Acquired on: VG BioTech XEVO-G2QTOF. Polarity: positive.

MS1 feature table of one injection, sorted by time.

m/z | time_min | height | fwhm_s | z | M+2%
737.291 | 5.07 | 7.6e2 | 1 | - | -
524.202 | 5.07 | 5.5e2 | 1 | 1 | -
734.285 | 5.07 | 7.3e2 | 1 | - | -
155.060 | 5.07 | 5.5e2 | 3 | - | -
734.300 | 5.08 | 4.5e2 | 1 | - | -
621.289 | 5.08 | 4.7e2 | 1 | - | -
706.293 | 5.08 | 5.0e2 | 2 | - | -
512.208 | 5.08 | 4.8e2 | 1 | - | -
635.263 | 5.09 | 7.4e2 | 1 | 1 | -
512.196 | 5.09 | 5.1e2 | 1 | - | -
635.274 | 5.10 | 7.0e2 | 2 | - | -
601.267 | 5.10 | 6.9e2 | 1 | - | -
169.977 | 5.10 | 6.1e2 | 2 | - | -
573.269 | 5.10 | 1.1e3 | 3 | - | -
575.286 | 5.10 | 9.7e2 | 2 | - | -
575.187 | 5.10 | 4.5e2 | 1 | - | -
575.167 | 5.10 | 5.2e2 | 3 | - | -
575.297 | 5.11 | 4.7e2 | 1 | - | -
574.263 | 5.11 | 4.0e2 | 1 | - | -
369.121 | 5.11 | 4.4e2 | 0 | - | -
601.275 | 5.11 | 5.8e2 | 1 | 1 | -
621.284 | 5.11 | 4.7e2 | 2 | - | -
512.204 | 5.11 | 6.3e2 | 1 | 1 | -
337.101 | 5.12 | 5.2e2 | 1 | - | -
620.267 | 5.12 | 5.5e2 | 1 | - | -
127.039 | 5.13 | 4.0e2 | 2 | - | -
488.129 | 5.14 | 5.8e2 | 1 | - | -
619.278 | 5.14 | 9.1e2 | 0 | - | -
182.985 | 5.14 | 5.2e2 | 2 | - | -
326.105 | 5.14 | 8.0e2 | 1 | - | -
169.977 | 5.14 | 6.1e2 | 2 | - | -
192.066 | 5.14 | 5.4e2 | 1 | - | -
186.954 | 5.14 | 6.3e2 | 2 | - | -
575.176 | 5.15 | 4.6e2 | 1 | - | -
326.110 | 5.15 | 7.8e2 | 3 | - | -
369.121 | 5.16 | 4.6e2 | 0 | - | -
192.064 | 5.16 | 6.8e2 | 3 | - | -
130.966 | 5.17 | 5.7e2 | 2 | - | -
191.143 | 5.18 | 5.0e2 | 1 | - | -
326.110 | 5.18 | 4.6e2 | 1 | - | -
